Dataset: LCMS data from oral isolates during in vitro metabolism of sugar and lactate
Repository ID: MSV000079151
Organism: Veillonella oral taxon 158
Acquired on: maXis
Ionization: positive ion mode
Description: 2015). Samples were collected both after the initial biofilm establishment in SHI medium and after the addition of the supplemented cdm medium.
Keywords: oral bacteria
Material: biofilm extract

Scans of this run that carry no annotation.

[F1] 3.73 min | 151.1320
135.104 100
151.129 45
134.098 41
105.071 26
136.110 21
134.939 16
120.081 12
108.025 9
137.100 8
110.990 7
128.984 7
92.055 7
110.009 7
122.097 7
132.082 6
109.061 6
132.001 6
135.131 6
118.069 5
112.955 5
116.047 5
129.020 4
110.976 4
148.111 3
120.875 3

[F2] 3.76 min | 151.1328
135.104 100
151.130 50
134.096 36
132.003 25
136.106 23
120.083 7
135.013 7
106.071 6
110.007 6
128.987 6
116.932 6
107.072 5
139.062 5
149.118 4
148.114 4
136.923 4
137.091 4
136.951 3

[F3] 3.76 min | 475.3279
475.322 100
228.078 11
453.050 11
265.098 11
207.052 10
284.068 10
445.539 10
181.968 10
206.929 10
214.920 10
267.110 10
391.076 10
124.113 10
283.077 10
295.213 10
302.078 10
345.847 10
275.099 9
211.139 9
303.088 9
413.028 9
232.091 9
277.133 9
369.090 9
283.115 9
240.911 8
267.986 8
313.202 8
208.903 8
435.257 8
246.000 8
444.536 8
236.098 8
299.066 7
301.086 7
307.097 7

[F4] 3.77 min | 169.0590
169.056 100
160.049 87
138.054 26
142.040 25
125.984 24
151.048 23
167.060 17
126.027 15
146.052 15
115.033 15
129.055 15
140.050 14
165.026 14
149.970 14
105.069 13
130.067 13
133.998 12
163.985 11
93.003 11
91.055 11
159.048 11
123.022 10
97.079 10
147.023 10
151.022 10
110.982 9
159.010 9
149.045 9
166.985 8
140.998 8
144.001 7
159.030 6

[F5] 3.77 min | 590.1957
317.057 100
345.052 93
346.067 46
364.078 40
319.102 35
299.046 32
301.088 22
543.167 22
283.074 22
590.191 21
347.054 18
319.059 17
318.061 17
343.223 13
544.170 11
302.067 11
545.159 10
345.671 10
392.966 10
315.067 10
320.099 9
329.949 9
219.053 9
347.139 9
300.189 8
105.042 8
246.063 8
302.098 8
163.079 8
195.055 8
346.132 8
289.070 8
543.313 8
320.065 7
306.113 7
348.138 7

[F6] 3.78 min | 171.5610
160.052 100
169.057 54
138.056 23
151.045 21
129.051 17
142.041 17
130.065 12
103.053 10
151.071 9
163.063 9
120.047 9
109.080 8
125.053 8
150.025 8
91.054 8
159.985 8
146.053 8
147.038 8
159.033 8
105.072 8
144.063 8
161.048 8
170.054 8
168.031 7
110.948 7
128.048 7
159.857 7
159.007 7
120.010 6
141.069 6
152.051 6
103.909 6
136.005 6
155.085 6
162.045 6

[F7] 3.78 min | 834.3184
364.081 100
590.192 98
345.053 82
317.058 71
346.068 69
299.047 40
347.060 38
543.167 34
591.192 30
545.168 28
301.086 27
301.053 19
319.096 18
365.084 17
606.177 17
607.173 12
302.048 10
544.174 10
589.174 10
302.093 9
283.078 9
319.057 9
218.046 8
542.167 8
349.043 8
344.051 8
315.059 7
588.167 7
300.048 7
592.192 7
548.163 7
594.181 7
366.087 6
561.176 6
343.055 6
273.042 6

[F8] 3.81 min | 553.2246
553.220 100
551.224 95
327.108 69
309.098 46
325.111 46
245.129 42
307.102 38
289.093 28
306.123 23
310.104 21
313.097 20
462.164 18
460.162 18
533.209 18
371.109 17
283.076 17
534.219 15
267.104 15
328.112 15
281.101 14
264.104 12
236.061 12
284.097 11
386.158 11
326.113 10
120.081 10
550.234 9
369.113 9
309.198 9
534.212 9
514.216 9
404.157 9
285.106 9
308.109 9
442.156 9
297.049 8

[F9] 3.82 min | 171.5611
160.051 100
169.058 65
151.044 28
138.057 27
142.039 18
132.001 16
159.010 13
132.035 12
115.037 12
150.019 12
150.041 11
120.046 11
128.046 11
132.961 10
133.046 10
129.055 10
136.035 10
136.003 10
130.044 9
161.047 9
119.142 9
134.942 9
125.071 9
130.063 9
140.989 8
156.028 8
109.999 8
96.021 8
107.005 8
121.013 8
133.004 8
159.031 8
126.078 8

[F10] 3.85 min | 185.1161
160.051 100
169.057 51
185.114 34
151.045 32
101.949 26
183.090 22
142.042 19
116.971 14
161.052 13
120.044 11
172.064 11
129.051 11
155.060 11
168.953 11
164.074 10
177.107 10
119.965 10
124.040 10
126.967 10
141.057 10
137.970 10
138.056 10
153.034 10
115.033 9
154.966 9
103.053 9
170.023 9
139.058 9
163.959 9
141.003 9
100.076 8
105.073 8
145.971 8
150.092 8
162.043 8
137.126 8

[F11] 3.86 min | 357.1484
357.145 100
301.093 11
146.057 6
118.065 5
165.016 5
282.965 5
203.914 5
285.185 5
156.105 5
184.085 5
139.008 5
186.927 5
227.078 5
338.096 5
233.855 5
210.047 5
229.002 5
281.106 4
310.152 4
183.017 4
283.076 4
244.125 4
280.893 4
222.018 4
274.041 4
288.090 4
304.115 4
304.188 4
121.024 4
191.065 4
293.949 4
165.979 4
275.927 4
276.908 4
299.072 4
291.029 4

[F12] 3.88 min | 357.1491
357.145 100
339.135 5
196.032 5
227.076 5
265.915 5
316.068 4
267.085 4
126.052 4
262.145 4
210.053 4
232.971 4
265.941 4
313.251 4
319.225 4
337.142 4
221.971 4
279.118 4
313.205 4
227.145 4
348.008 4
183.060 4
274.915 4
301.126 4
322.130 3
315.213 3
182.998 3
283.079 3
309.067 3
309.133 3
179.073 3
237.028 3
261.951 3
335.095 3
156.887 3
172.134 3
295.193 3

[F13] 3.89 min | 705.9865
644.010 100
602.026 13
645.005 11
622.028 11
643.832 10
615.400 9
197.917 9
581.992 8
98.978 8
685.977 8
197.123 7
290.988 7
486.915 7
390.040 7
630.985 7
522.912 7
561.952 7
646.025 7
668.289 6
559.054 6
644.792 6
527.121 6
440.053 6
637.973 6
580.923 6
605.154 6
463.126 6
305.081 6
301.086 5
462.907 5
519.029 5
519.990 5
638.621 5
650.535 5
581.922 5
590.044 5

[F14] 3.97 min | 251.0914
251.089 100
249.108 20
249.156 11
239.067 11
178.120 11
206.966 9
209.986 8
189.040 8
131.088 8
120.091 8
206.926 8
189.128 8
144.044 7
209.932 7
212.947 7
234.056 7
180.982 7
206.125 7
245.021 7
115.959 6
152.988 6
208.041 6
225.008 6
212.999 6
223.991 6
249.075 5
176.938 5
234.998 5
235.985 5
203.102 5
215.084 5
230.076 4
191.029 4
233.174 4

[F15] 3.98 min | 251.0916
251.089 100
249.108 16
226.159 15
232.112 12
241.087 12
211.141 11
167.977 11
233.074 11
180.032 10
188.026 10
220.095 10
209.989 10
149.006 10
191.059 10
206.160 10
211.029 10
222.095 10
101.955 9
154.961 9
203.099 9
185.928 9
229.075 9
167.915 8
210.951 8
249.059 8
131.001 8
136.093 7
149.023 7
225.833 7
168.904 7
168.971 7
212.982 7
214.917 6
249.161 6
247.103 6
165.064 6

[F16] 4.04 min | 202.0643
130.065 100
191.063 28
180.056 24
101.947 15
107.048 14
193.026 14
188.048 14
103.057 13
189.076 12
159.085 12
200.069 11
171.052 10
184.055 10
202.061 10
157.051 10
193.091 10
112.959 9
157.076 9
162.049 9
146.074 9
145.992 9
158.964 9
168.988 9
193.054 9
103.101 9
158.086 8
170.060 8
108.014 8
143.071 8
155.067 8
165.031 8
129.983 8
147.021 8

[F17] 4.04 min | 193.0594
130.064 100
174.985 47
170.054 41
148.072 38
147.002 28
184.052 28
177.009 27
180.051 24
148.097 24
97.932 23
131.070 23
151.074 23
172.074 22
128.028 22
84.964 21
132.070 21
131.047 21
162.094 21
175.055 21
183.082 20
139.030 20
179.035 20
108.021 19
97.993 19
143.949 19
182.084 18
137.056 18
110.982 17
126.022 17
113.941 17
150.976 16
107.051 16
115.046 15
112.960 15
139.986 15
169.132 14

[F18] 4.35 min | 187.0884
187.086 100
160.077 11
172.059 9
118.064 8
159.092 7
143.059 6
166.007 6
163.051 6
103.948 6
117.057 6
145.956 6
129.052 6
172.032 5
174.976 5
173.896 5
147.098 5
125.989 5
181.950 5
91.055 5
145.925 5
152.066 5
161.057 5
170.080 5
103.043 5
146.059 5
147.045 5
159.065 5
160.926 5
167.024 5
106.904 5
105.933 4
102.071 4
120.041 4
114.956 4
149.118 4
128.962 4

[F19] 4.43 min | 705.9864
644.009 100
645.016 29
705.981 19
548.274 17
602.026 16
582.021 15
569.378 14
518.017 14
512.151 14
562.008 14
499.142 13
404.971 13
394.664 12
598.841 12
289.927 11
642.913 11
496.886 11
645.115 11
366.799 11
535.410 11
221.050 10
481.096 10
407.879 10
603.017 10
617.772 10
474.579 9
644.848 9
241.981 9
568.851 9
304.903 9
337.083 9
461.713 9
462.856 9
400.183 9
557.977 8
612.107 8

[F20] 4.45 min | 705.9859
644.007 100
645.018 36
705.979 32
602.030 15
389.031 14
563.009 13
582.007 13
368.360 12
511.057 12
623.757 12
583.574 11
575.363 10
685.984 10
338.195 10
157.985 10
318.003 9
414.870 9
477.998 9
287.938 9
288.921 9
488.955 8
598.091 8
622.028 8
330.119 7
544.544 7
644.230 7
601.996 7
646.030 7
647.357 7
704.011 7
440.053 6
645.768 6
665.951 6
641.345 6
642.369 6
657.998 6

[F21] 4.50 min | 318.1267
318.123 100
182.085 25
273.122 22
267.801 17
144.084 16
149.065 14
293.046 13
199.078 13
298.152 13
274.123 13
157.074 12
299.176 12
275.136 12
187.045 12
146.065 11
232.101 11
147.113 11
254.059 11
238.105 11
202.898 11
274.186 10
158.077 10
193.981 10
272.114 10
167.060 10
170.086 10
186.077 10
248.899 10
171.093 9
300.147 9
158.055 9
297.135 9
196.093 9
132.081 9
211.940 9
277.113 9

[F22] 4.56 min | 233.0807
233.077 100
212.007 18
133.105 14
198.110 13
193.145 13
116.928 13
221.008 13
98.951 12
178.974 11
185.072 11
149.070 11
121.037 11
191.930 11
218.942 11
129.997 11
178.041 10
212.961 10
145.959 10
210.952 10
91.055 10
169.070 10
189.021 10
187.024 9
192.957 9
156.971 9
193.997 9
125.026 9
189.103 8
209.990 8
157.075 8
207.087 8
118.060 8
128.982 8
170.956 8
178.073 7
219.004 7

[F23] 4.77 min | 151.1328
135.104 100
134.098 89
151.131 31
132.005 13
120.080 12
108.081 11
136.108 11
107.071 9
148.111 7
109.005 7
103.051 7
106.064 7
92.061 6
108.987 6
118.062 6
121.083 6
128.041 6
128.989 6
105.069 5
136.835 5
137.138 4
134.963 4
122.095 3
146.091 3

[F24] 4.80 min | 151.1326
135.104 100
134.095 22
151.131 19
120.082 10
136.105 7
149.117 7
110.975 6
132.003 6
127.992 5
107.071 5
110.009 5
95.072 4
94.061 4
100.988 4
93.068 4
108.078 4
133.060 3
117.928 3
91.054 3
118.060 3
134.120 2

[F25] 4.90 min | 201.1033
201.100 100
128.949 18
186.080 16
167.140 11
152.051 11
144.037 11
166.939 11
140.956 10
145.016 10
124.961 10
175.071 10
140.003 10
117.935 10
120.049 10
172.987 9
178.998 9
185.104 9
142.964 9
181.984 9
119.050 9
146.958 9
114.954 8
116.971 8
199.073 8
98.973 8
158.970 8
118.034 8
199.127 8
129.068 8
134.942 8
159.033 8
169.083 7
105.074 7
138.973 7
189.130 7
136.063 7

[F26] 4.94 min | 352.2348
352.230 100
292.199 38
295.200 12
249.194 11
152.096 10
105.073 10
309.213 9
95.085 9
144.082 9
224.958 9
311.085 9
257.941 8
250.201 8
264.078 8
150.036 8
189.024 8
292.117 8
165.098 7
250.109 7
160.989 7
264.907 7
293.205 7
311.152 7
317.060 7
312.910 7
294.936 7
337.928 7
101.951 7
299.128 7
327.222 7
120.078 7
308.965 7
332.662 7
234.105 6
225.012 6
350.265 6

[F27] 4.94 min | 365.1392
365.135 100
317.111 26
363.275 20
168.997 17
323.208 14
297.152 14
293.107 14
321.034 14
286.956 14
341.145 14
260.935 13
329.082 13
242.030 13
318.120 13
311.043 12
358.104 12
175.013 12
267.085 12
232.085 12
323.128 12
195.136 12
209.036 12
316.235 12
171.034 11
361.150 11
163.975 11
172.040 11
270.914 11
305.123 11
299.076 11
324.126 11
251.992 10
327.240 10
293.878 10
331.125 10
207.027 10

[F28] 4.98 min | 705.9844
644.012 100
645.021 17
511.687 16
424.874 15
257.957 13
312.066 13
255.934 12
520.758 12
567.419 12
487.108 12
503.192 11
622.025 11
658.213 11
704.175 11
533.846 11
432.252 11
705.976 10
563.793 10
526.921 10
652.430 10
337.965 10
518.077 10
592.304 9
656.865 9
278.988 9
360.379 9
517.991 9
269.919 9
457.984 9
615.894 9
384.011 9
434.822 9
549.109 9
331.212 8
510.904 8
581.844 8

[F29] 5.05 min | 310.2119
250.177 100
251.184 15
179.086 7
178.980 6
197.959 5
116.982 5
286.919 5
197.117 5
265.013 5
267.101 5
189.117 5
244.047 5
264.169 5
237.105 5
226.076 5
259.102 5
278.191 5
255.886 4
272.203 4
252.178 4
271.268 4
190.922 4
225.080 4
236.034 4
308.189 4
222.101 4
279.131 4
167.910 4
303.123 4
301.165 3
221.053 3
225.013 3
225.920 3
250.783 3
218.919 3

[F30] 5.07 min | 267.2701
210.183 100
227.211 61
253.188 21
208.881 13
93.068 12
185.047 12
261.907 11
107.086 11
175.108 11
224.016 11
208.077 11
252.159 11
129.030 11
175.069 11
229.060 10
249.188 10
191.134 10
243.090 10
265.103 10
121.059 10
175.129 10
193.153 10
228.211 9
156.959 9
119.046 9
265.079 9
207.098 8
236.174 8
264.855 8
138.060 8
140.144 8
162.926 8
244.056 8
249.116 7
109.099 7
136.907 7

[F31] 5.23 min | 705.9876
644.010 100
645.007 27
705.985 19
602.025 15
275.935 12
184.071 11
282.981 11
227.989 11
504.487 11
518.607 10
563.540 9
318.166 9
547.529 8
554.827 8
601.698 8
455.986 8
511.133 8
661.986 8
564.541 8
634.373 8
520.004 8
648.750 8
525.012 7
528.799 7
484.967 7
660.988 7
645.987 7
452.887 6
663.743 6
689.993 6
349.182 6
692.038 6
406.213 6
474.059 6
636.360 6
498.013 6

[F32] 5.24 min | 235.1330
210.945 100
123.962 91
193.942 78
228.963 76
144.042 75
116.930 69
212.944 64
183.030 62
122.057 61
123.119 61
165.006 61
172.048 61
98.972 56
165.116 55
179.102 55
230.955 55
193.999 53
203.934 53
155.070 52
194.078 52
195.940 52
152.941 49
231.173 49
207.038 46
147.067 44
215.031 44
193.001 39
223.920 29

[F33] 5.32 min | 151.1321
135.104 100
151.131 37
134.097 25
136.109 10
120.082 9
103.008 7
117.016 6
107.065 6
118.062 6
131.999 6
128.985 5
118.966 5
84.962 4
87.068 4
138.090 4
106.064 4
137.133 4
134.852 4

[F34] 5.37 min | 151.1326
135.104 100
134.097 28
151.131 16
120.078 15
136.105 13
128.966 5
134.126 4
119.072 4
92.030 3
146.995 3
148.116 3
105.075 3
132.079 3
134.942 3
132.008 3
137.114 3
136.977 2
110.976 2

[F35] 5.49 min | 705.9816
644.005 100
410.863 13
498.511 12
535.484 11
545.175 11
620.942 11
257.088 10
533.161 10
540.487 10
284.128 10
569.858 10
599.966 10
512.151 9
600.454 9
438.877 9
542.386 9
642.015 9
402.136 8
413.275 8
582.006 8
647.012 8
616.165 8
163.957 8
449.931 8
540.279 8
562.018 8
339.001 8
444.917 8
540.936 8
555.221 8
634.323 8
649.429 8
454.180 7
298.870 7
440.442 6
564.535 6

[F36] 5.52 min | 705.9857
644.011 100
645.009 31
394.850 13
622.025 13
705.979 12
224.871 12
566.149 11
373.927 10
576.863 10
619.301 9
623.081 8
648.937 8
690.260 8
353.910 8
516.941 8
517.964 8
563.547 7
504.121 7
473.968 7
562.995 7
646.112 7
535.760 7
646.030 7
361.963 6
574.776 6
631.540 6
636.666 6
284.027 6
329.960 6
456.001 6
563.510 6
366.129 6
568.894 6
601.995 6
621.850 6
621.621 6

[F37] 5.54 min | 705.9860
644.008 100
705.979 27
563.533 26
193.067 22
136.972 17
540.515 17
582.190 17
239.021 16
311.141 16
353.023 16
197.131 15
564.441 15
635.903 15
685.983 15
410.948 14
417.977 14
629.486 14
132.065 13
389.863 13
590.068 13
555.967 13
404.887 13
515.137 13
646.036 13
552.373 12
623.851 12
371.963 12
663.328 12
704.137 12
135.000 12
377.974 12
317.039 11
404.434 11
513.399 11
535.277 11
645.018 11

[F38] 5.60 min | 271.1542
271.150 100
158.964 21
239.009 12
250.960 12
150.978 12
135.018 12
125.987 11
107.083 11
252.197 11
157.101 10
225.143 10
133.099 10
244.959 10
97.967 10
253.152 10
158.935 9
193.006 9
173.138 9
228.214 9
191.985 9
269.155 9
259.096 9
213.092 8
187.950 8
234.864 8
116.956 7
198.063 7
140.932 7
165.006 7
230.076 7
224.916 6
169.984 5

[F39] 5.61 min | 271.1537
271.153 100
219.125 18
164.084 15
157.913 14
246.059 13
154.050 13
240.062 13
187.988 12
232.024 12
263.060 12
133.076 12
165.164 11
174.897 11
182.906 11
230.064 11
239.012 11
144.081 10
191.954 10
135.124 10
229.081 10
158.965 9
192.926 9
197.022 9
233.135 9
186.947 9
109.097 9
245.080 9
191.023 8
232.045 8
232.106 7
128.989 6
148.997 5

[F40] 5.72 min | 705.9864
644.017 100
645.007 30
646.009 26
602.018 15
513.557 14
419.345 13
582.006 11
539.909 11
184.068 11
295.210 10
564.554 10
501.974 10
529.917 10
660.394 10
492.005 9
368.940 9
616.758 9
667.985 9
544.859 9
511.858 8
616.585 8
292.981 8
349.159 8
372.884 8
669.035 8
452.353 8
527.985 8
609.200 8
295.812 8
405.936 8
455.988 7
539.992 7
643.620 7
334.097 7
577.829 7
447.886 7
